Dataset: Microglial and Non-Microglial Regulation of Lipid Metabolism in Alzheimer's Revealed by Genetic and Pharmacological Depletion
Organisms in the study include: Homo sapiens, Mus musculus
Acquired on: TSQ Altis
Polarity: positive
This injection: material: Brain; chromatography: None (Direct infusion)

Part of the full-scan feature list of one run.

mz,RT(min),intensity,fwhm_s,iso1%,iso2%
563.0,0.93,4.4e5,8,-,-
601.4,0.93,4.2e5,5,-,-
728.9,0.93,4.2e5,247,-,-
515.2,0.93,4.1e5,16,-,-
662.9,0.93,3.8e5,17,-,-
707.4,0.94,6.6e5,272,-,-
857.5,0.94,4.8e5,266,-,-
635.9,0.94,4.7e5,255,-,-
914.6,0.94,3.8e5,290,-,-
786.5,0.95,1.7e6,5,-,-
589.4,0.95,8.3e5,16,-,-
588.3,0.95,5.4e5,5,-,-
575.5,0.95,5.2e5,6,-,-
810.1,0.95,5.1e5,248,-,-
584.1,0.95,4.6e5,14,-,-
545.6,0.95,4.1e5,7,-,-
865.9,0.95,3.9e5,9,-,-
659.7,0.95,3.9e5,250,-,-
878.4,0.95,3.8e5,275,-,-
760.6,0.95,1.5e6,3,-,-
562.1,0.95,6.7e5,19,-,-
736.0,0.95,5.0e5,246,-,-
649.6,0.95,4.9e5,5,-,-
607.3,0.95,4.9e5,294,-,-
510.9,0.95,4.6e5,6,-,-
594.3,0.95,4.1e5,3,-,-
576.4,0.95,4.0e5,4,-,-
568.4,0.95,4.0e5,20,-,-
656.3,0.95,3.9e5,4,-,-
933.4,0.95,3.8e5,280,-,-
645.1,0.95,3.8e5,253,-,-
595.3,0.96,8.5e5,17,-,-
828.5,0.96,7.3e5,278,-,-
716.6,0.96,6.7e5,3,64,-
569.6,0.96,6.0e5,9,-,-
831.5,0.96,5.0e5,292,-,-
520.9,0.96,4.3e5,6,-,-
580.9,0.96,4.1e5,16,59,-
598.5,0.96,4.1e5,7,-,-
608.2,0.96,4.1e5,270,-,-
608.9,0.96,3.8e5,264,-,-
639.7,0.97,5.6e5,247,-,-
747.4,0.97,5.2e5,25,-,-
756.1,0.97,5.0e5,6,-,-
743.9,0.97,4.9e5,3,-,-
749.6,0.97,4.9e5,254,-,-
591.9,0.97,4.6e5,26,-,-
928.9,0.97,4.6e5,250,-,-
677.5,0.97,4.6e5,256,-,-
917.0,0.97,4.0e5,4,81,-
622.5,0.97,4.0e5,264,-,-
665.8,0.97,3.9e5,247,-,-
968.2,0.97,3.9e5,14,-,-
661.2,0.98,5.9e5,247,-,-
778.4,0.98,5.7e5,259,-,-
596.3,0.98,5.7e5,13,-,-
674.7,0.98,5.5e5,245,-,-
901.6,0.98,5.3e5,295,-,-
760.0,0.98,5.0e5,6,-,-
537.0,0.98,5.0e5,5,-,-
867.4,0.98,4.7e5,268,-,-
903.2,0.98,4.5e5,260,-,-
512.8,0.98,4.4e5,3,-,-
531.2,0.98,4.4e5,11,-,-
986.0,0.98,4.2e5,245,-,-
751.2,0.98,4.1e5,255,-,-
618.4,0.98,4.1e5,248,-,-
893.2,0.98,3.9e5,245,-,-
722.1,0.99,6.6e5,244,-,-
777.3,0.99,5.3e5,6,-,-
605.4,0.99,5.2e5,243,-,-
726.4,0.99,4.6e5,263,-,-
870.6,0.99,4.6e5,248,-,-
554.4,0.99,4.5e5,11,-,-
860.5,0.99,4.4e5,278,-,-
690.7,0.99,4.0e5,279,-,-
604.2,0.99,3.8e5,256,-,-
676.7,1.00,4.9e5,256,-,-
669.6,1.00,4.8e5,248,-,-
967.5,1.00,4.4e5,242,-,-
851.5,1.00,4.2e5,287,-,-
837.6,1.00,4.2e5,249,-,-
710.1,1.00,4.0e5,251,-,-
828.1,1.00,3.9e5,249,-,-
811.2,1.00,3.9e5,244,-,-
633.4,1.00,7.4e5,274,-,-
631.3,1.00,7.2e5,272,-,-
632.5,1.00,6.1e5,261,-,-
820.7,1.00,5.7e5,248,-,-
829.5,1.00,5.2e5,245,-,-
871.8,1.00,4.2e5,249,-,-
927.8,1.00,4.2e5,249,-,-
617.6,1.00,4.1e5,244,-,-
641.3,1.00,3.8e5,256,-,-
677.1,1.00,3.8e5,247,-,-
754.5,5.02,2.0e6,245,-,-
667.4,5.02,4.0e5,252,-,-
772.5,5.03,1.0e6,254,-,-
835.9,5.03,3.8e5,250,-,-
962.3,5.04,4.9e5,246,-,-
961.4,5.04,4.3e5,258,-,-
650.4,5.06,5.0e5,279,-,-
959.0,5.06,4.7e5,9,63,-
825.2,5.06,4.5e5,261,-,-
686.5,5.07,4.7e5,285,-,-
647.3,5.07,4.4e5,7,-,-
646.3,5.07,4.0e5,254,-,-
717.7,5.07,3.8e5,261,-,-
601.3,5.08,7.1e5,6,-,-
762.8,5.08,4.0e5,252,-,-
728.5,5.10,6.9e5,4,-,-
713.3,5.11,8.4e5,3,-,-
853.7,5.11,6.9e5,9,-,-
620.5,5.11,4.2e5,249,-,-
910.6,5.11,3.8e5,276,-,-
988.6,5.12,4.1e5,26,-,-
652.4,5.14,6.9e5,36,-,-
700.2,5.14,6.1e5,5,-,-
823.5,5.14,5.7e5,265,-,-
896.5,5.14,5.3e5,263,-,-
732.3,5.14,4.4e5,267,-,-
674.1,5.14,4.1e5,257,-,-
747.9,5.14,3.8e5,252,-,-
635.4,5.15,3.8e5,14,-,-
632.8,5.16,3.8e5,9,-,-
956.0,5.16,3.8e5,10,-,-
675.1,5.18,5.0e5,6,-,-
778.5,5.19,6.9e5,272,-,-
636.4,5.19,6.0e5,34,-,-
747.5,5.19,4.3e5,51,-,-
639.4,5.20,5.1e5,7,-,-
886.6,5.20,4.3e5,7,-,-
777.5,5.23,9.2e5,9,-,-
640.4,5.23,6.8e5,6,-,-
641.7,5.23,4.8e5,32,-,-
727.5,5.24,6.2e5,260,-,-
860.5,5.24,4.7e5,6,-,-
704.5,5.24,4.1e5,291,-,-
602.5,5.26,5.4e5,14,-,-
710.5,5.26,4.8e5,22,-,-
673.7,5.26,4.1e5,6,-,-
862.6,5.27,1.2e6,4,-,-
861.4,5.27,4.7e5,9,-,-
687.8,5.27,4.5e5,260,-,-
864.5,5.27,4.4e5,22,-,-
777.2,5.28,4.7e5,4,-,-
906.5,5.28,4.1e5,11,-,-
699.4,5.28,4.0e5,346,-,-
830.2,5.30,3.8e5,6,-,-
910.4,5.34,5.2e5,10,-,-
644.5,5.34,5.0e5,6,57,-
749.5,5.34,3.9e5,33,-,-
706.6,5.34,3.8e5,18,-,-
844.6,5.35,8.9e5,6,-,-
934.5,5.35,4.7e5,11,75,-
746.8,5.35,4.2e5,10,-,-
635.4,5.35,3.8e5,8,-,-
732.8,5.36,4.7e5,9,-,-
936.3,5.36,3.9e5,10,-,-
733.5,5.38,7.3e5,4,-,-
940.6,5.38,5.2e5,12,84,-
614.0,5.38,5.1e5,2,-,-
776.2,5.38,5.1e5,12,-,-
748.4,5.38,5.0e5,16,-,-
750.1,5.38,4.3e5,10,-,-
777.8,5.38,4.2e5,9,-,-
659.5,5.39,5.8e5,4,51,-
638.6,5.40,7.7e5,3,-,-
638.1,5.40,7.4e5,4,-,-
639.1,5.40,6.0e5,27,-,-
637.2,5.40,4.5e5,276,-,-
639.9,5.40,4.4e5,24,65,-
888.6,5.42,6.6e5,3,-,-
653.4,5.43,7.1e5,10,56,-
877.7,5.43,5.6e5,3,88,-
772.2,5.44,4.7e5,12,-,-
622.8,5.46,4.1e5,30,-,-
723.5,5.47,1.2e6,29,-,-
612.4,5.47,5.1e5,10,-,-
892.5,5.47,3.8e5,275,-,-
810.5,5.48,1.7e6,5,-,-
779.7,5.48,5.7e5,5,-,-
847.6,5.48,4.5e5,54,-,-
730.8,5.50,5.3e5,27,-,-
729.3,5.50,5.0e5,7,-,-
621.3,5.50,4.2e5,21,-,-
826.2,5.51,4.6e5,5,-,-
860.2,5.52,4.9e5,10,-,-
823.5,5.52,4.2e5,17,-,-
672.3,5.54,4.9e5,20,-,-
748.0,5.54,4.8e5,6,-,-
629.5,5.55,6.2e5,3,-,-
876.7,5.55,5.9e5,11,-,-
830.3,5.55,4.1e5,8,-,-
731.9,5.55,3.9e5,8,-,-
880.5,5.58,7.8e5,5,52,-
710.4,5.58,7.3e5,9,-,-
633.5,5.58,5.6e5,14,-,-
749.1,5.58,4.3e5,13,-,-
911.4,5.59,5.7e5,7,-,-
